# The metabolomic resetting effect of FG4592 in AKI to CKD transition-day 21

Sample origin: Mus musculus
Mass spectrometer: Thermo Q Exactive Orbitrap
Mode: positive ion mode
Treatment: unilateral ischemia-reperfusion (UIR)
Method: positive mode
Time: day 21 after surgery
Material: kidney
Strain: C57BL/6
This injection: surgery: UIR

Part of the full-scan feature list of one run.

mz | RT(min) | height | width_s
226.2 | 13.59 | 2.6e5 | 8
212.2 | 13.59 | 2.5e5 | 7
154.1 | 13.59 | 2.3e5 | 83
830.5 | 13.59 | 2.2e5 | 21
376.3 | 13.61 | 3.5e6 | 6
379.8 | 13.61 | 2.3e6 | 12
542.3 | 13.61 | 1.9e6 | 5
140.1 | 13.61 | 1.7e6 | 8
256.3 | 13.61 | 1.5e6 | 6
298.3 | 13.61 | 1.4e6 | 18
256.2 | 13.61 | 1.3e6 | 8
500.3 | 13.61 | 1.2e6 | 9
171.1 | 13.61 | 1.2e6 | 31
685.4 | 13.61 | 1.1e6 | 12
231.0 | 13.61 | 1.0e6 | 13
236.1 | 13.61 | 9.7e5 | 15
380.3 | 13.61 | 9.6e5 | 12
279.2 | 13.61 | 6.6e5 | 11
235.6 | 13.61 | 6.4e5 | 12
144.1 | 13.61 | 6.4e5 | 28
353.3 | 13.61 | 5.9e5 | 10
221.2 | 13.61 | 5.1e5 | 11
297.2 | 13.61 | 5.0e5 | 11
337.2 | 13.61 | 4.5e5 | 6
111.1 | 13.61 | 4.0e5 | 8
456.8 | 13.61 | 4.0e5 | 6
251.1 | 13.61 | 3.4e5 | 9
182.0 | 13.61 | 3.2e5 | 22
538.4 | 13.61 | 3.1e5 | 18
682.6 | 13.61 | 2.8e5 | 36
672.5 | 13.61 | 2.5e5 | 7
397.4 | 13.61 | 2.2e5 | 30
406.3 | 13.61 | 2.2e5 | 9
101.1 | 13.64 | 2.0e6 | 11
376.8 | 13.64 | 1.8e6 | 6
182.0 | 13.64 | 1.3e6 | 6
802.5 | 13.64 | 5.0e5 | 8
360.3 | 13.64 | 4.0e5 | 20
845.7 | 13.64 | 3.7e5 | 41
600.5 | 13.64 | 2.9e5 | 29
